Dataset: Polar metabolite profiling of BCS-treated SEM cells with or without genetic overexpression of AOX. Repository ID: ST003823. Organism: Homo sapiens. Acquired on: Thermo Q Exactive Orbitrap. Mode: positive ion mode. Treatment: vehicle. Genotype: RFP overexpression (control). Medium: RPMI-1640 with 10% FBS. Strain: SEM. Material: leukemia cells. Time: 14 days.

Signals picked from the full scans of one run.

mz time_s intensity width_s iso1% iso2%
163.148 131 9.8e5 7 - -
181.158 131 9.7e5 9 - -
289.247 131 8.9e5 7 - -
227.164 131 8.8e5 7 - -
243.206 131 7.7e5 7 - -
228.158 132 7.1e6 9 13 -
193.143 132 1.9e6 7 11 -
122.096 132 1.3e6 12 14 -
171.149 132 9.8e5 240 - -
236.046 132 8.4e5 9 - -
459.066 134 1.2e7 9 25 8
388.252 134 1.2e7 7 17 3
343.293 134 1.4e6 9 17 -
371.225 134 7.4e5 7 - -
344.226 135 1.1e7 7 14 -
327.199 135 1.7e6 7 - -
135.101 135 1.4e6 9 - -
212.164 137 1.3e7 7 13 -
230.174 137 5.8e6 7 12 -
184.169 137 8.5e5 7 - -
166.158 137 7.4e5 4 - -
300.200 138 1.1e7 6 13 3
283.174 138 7.4e6 6 11 -
222.031 138 3.7e6 6 13 30
427.093 138 1.6e6 6 - -
190.118 138 1.1e6 7 - -
310.247 138 8.8e5 7 - -
516.006 138 6.9e5 7 - -
243.098 138 6.9e5 4 - -
239.148 140 3.4e7 6 11 1
192.159 140 1.5e7 6 10 2
256.175 140 8.4e6 6 12 15
198.148 140 5.8e6 6 10 -
239.066 140 4.4e6 6 12 -
238.082 140 3.0e6 6 11 -
445.050 140 2.9e6 6 20 -
216.159 140 2.1e6 4 - -
400.241 140 1.8e6 6 18 -
240.158 140 8.6e5 6 - -
325.101 140 7.5e5 6 25 -
365.006 140 7.3e5 4 - -
196.096 140 7.3e5 6 - -
133.086 141 9.5e5 11 - -
431.034 141 9.5e5 7 24 -
195.122 143 1.5e7 14 9 1
212.149 143 9.1e5 14 - -
114.091 149 3.1e6 15 7 -
167.081 152 4.5e6 12 8 -
172.133 158 9.9e5 21 - -
138.091 159 2.0e6 14 9 -
151.096 164 7.2e6 17 7 1
168.123 164 1.9e6 17 6 -
304.298 175 8.3e5 26 24 -
166.097 178 2.5e6 30 9 -
183.076 178 1.3e6 6 8 -
155.081 179 1.0e6 12 7 -
102.055 179 1.0e6 11 - -
144.982 184 1.9e6 24 5 36
123.055 185 3.5e6 11 7 -
417.018 187 1.7e6 21 20 9
170.117 196 1.2e6 33 13 13
482.903 202 1.5e6 33 16 17
910.842 205 7.9e5 24 33 35
880.866 206 8.6e5 19 - -
311.072 208 1.8e6 15 14 -
252.108 208 7.3e5 15 16 8
289.090 209 1.4e7 16 13 2
127.039 209 9.7e6 16 7 1
185.091 211 7.5e6 18 9 1
466.905 211 3.3e6 27 18 20
101.071 211 1.1e6 7 5 -
878.868 212 2.5e6 19 36 -
873.913 212 1.6e6 24 37 31
450.931 214 1.0e7 27 17 13
101.071 215 9.6e5 9 - -
170.081 216 4.1e6 13 9 -
113.071 221 7.5e5 13 - -
477.948 222 5.3e6 60 - -
479.943 222 9.0e5 54 21 -
232.153 225 2.8e6 25 13 -
478.951 227 8.7e5 63 - -
445.975 233 9.1e7 67 19 13
257.076 233 7.6e6 59 11 1
410.938 233 1.3e6 63 17 -
199.026 234 7.3e5 16 11 30
172.060 238 7.2e5 19 7 -
180.086 241 1.0e6 29 7 -
118.086 253 9.9e5 9 - -
130.159 253 7.7e5 9 - -
136.061 266 2.6e7 15 5 -
210.133 274 9.3e5 19 10 -
114.066 278 2.9e6 15 4 -
117.085 278 1.7e6 9 - -
289.054 278 1.4e6 19 12 -
220.117 281 5.4e6 79 10 -
117.085 281 1.6e6 15 - -
114.066 282 1.7e6 9 6 -
187.180 282 7.9e5 13 12 -
148.060 290 7.1e5 19 - -
166.086 297 7.4e6 7 - -
88.075 297 1.6e6 9 6 -
130.159 297 7.6e5 6 - -
176.113 304 2.4e7 20 - -
166.086 304 1.2e7 16 10 -
129.104 304 1.1e7 20 - -
120.080 304 5.1e6 20 7 -
128.101 304 9.2e5 19 - -
148.060 304 6.8e5 23 8 -
175.110 306 1.8e6 15 - -
130.159 315 2.4e6 16 9 -
158.117 320 5.7e6 13 9 -
140.107 320 8.7e5 13 10 -
413.981 325 1.3e6 59 11 -
413.974 325 1.1e6 59 13 -
129.104 326 1.6e6 9 - -
414.032 326 8.7e5 60 - -
92.110 334 2.0e6 13 - -
414.003 337 1.6e8 69 18 8
809.970 337 1.1e7 67 36 24
378.966 338 1.8e6 69 - -
158.117 341 2.6e6 7 11 -
118.086 342 1.2e6 18 - -
353.114 344 6.0e6 7 16 4
415.095 344 1.3e6 10 18 -
528.073 344 6.8e5 16 27 -
364.987 345 1.7e6 83 14 9
367.003 345 8.0e5 18 16 14
351.008 347 1.4e6 88 - -
301.047 348 2.8e6 15 12 6
168.011 348 2.5e6 19 7 5
336.022 348 8.9e5 21 - -
335.014 348 8.2e5 18 - -
127.061 350 1.2e7 13 4 -
418.959 350 4.1e6 16 15 9
814.926 350 1.8e6 35 37 22
434.932 350 9.7e5 22 19 15
337.029 351 5.6e6 21 15 8
204.122 351 4.7e6 16 8 -
112.050 351 1.4e6 12 4 -
319.018 353 1.6e6 21 16 10
212.094 354 4.9e6 55 8 5
136.061 356 8.1e5 72 - -
86.096 357 8.0e6 7 - -
171.112 357 1.7e6 171 - -
114.091 360 7.3e5 98 - -
118.086 362 5.7e7 16 0 -
132.101 362 3.8e7 19 8 -
139.119 362 2.9e7 10 - -
86.096 362 1.1e7 16 5 -
120.065 362 4.4e6 13 - -
119.089 362 3.2e6 16 3 -
138.115 362 9.0e5 12 - -
139.119 366 2.7e7 9 0 1
92.110 366 6.6e6 18 - -
133.105 366 2.6e6 9 6 -
130.159 366 7.5e5 6 - -
133.072 367 1.1e6 12 - -
102.055 370 7.0e6 10 - -
120.065 375 6.4e6 28 4 -
130.159 375 1.6e6 27 9 -
102.055 376 8.8e6 7 - -
188.070 382 6.7e6 18 11 -
205.096 382 5.6e6 18 12 -
104.052 382 7.4e5 19 - -
156.072 384 2.7e7 21 - -
150.058 384 1.2e7 19 5 4
138.048 384 9.0e6 21 - -
133.031 384 4.4e6 19 5 4
109.063 384 1.4e6 19 - -
155.068 384 1.3e6 19 - -
158.067 384 1.2e6 19 - -
90.091 399 2.2e6 11 4 -
152.056 405 2.8e6 14 6 -
113.107 405 1.6e6 15 7 -
161.164 408 7.3e5 27 9 -
158.153 415 1.2e6 20 10 -
120.065 422 9.8e6 21 5 1
129.102 422 2.9e6 14 7 -
173.201 422 1.0e6 73 - -
414.003 425 6.1e6 6 15 8
418.959 425 4.2e6 6 - -
337.029 425 2.4e6 6 15 8
434.932 425 1.0e6 8 - -
445.976 425 9.7e5 6 - -
247.092 425 9.2e5 6 - -
185.092 425 8.2e5 15 9 -
156.072 425 7.3e5 6 - -
132.102 425 6.9e5 6 - -
319.018 425 6.8e5 6 - -
165.050 428 7.9e5 32 6 15
88.112 429 1.5e6 11 5 -
170.092 431 2.1e6 4 - -
388.985 431 1.7e6 9 18 8
117.074 431 1.0e6 4 - -
139.050 432 1.5e6 10 6 -
230.185 432 1.2e6 9 11 -
74.096 432 1.1e6 41 - -
118.086 434 7.1e6 18 6 -
124.100 434 6.6e6 12 - -
282.082 434 5.3e6 10 11 2
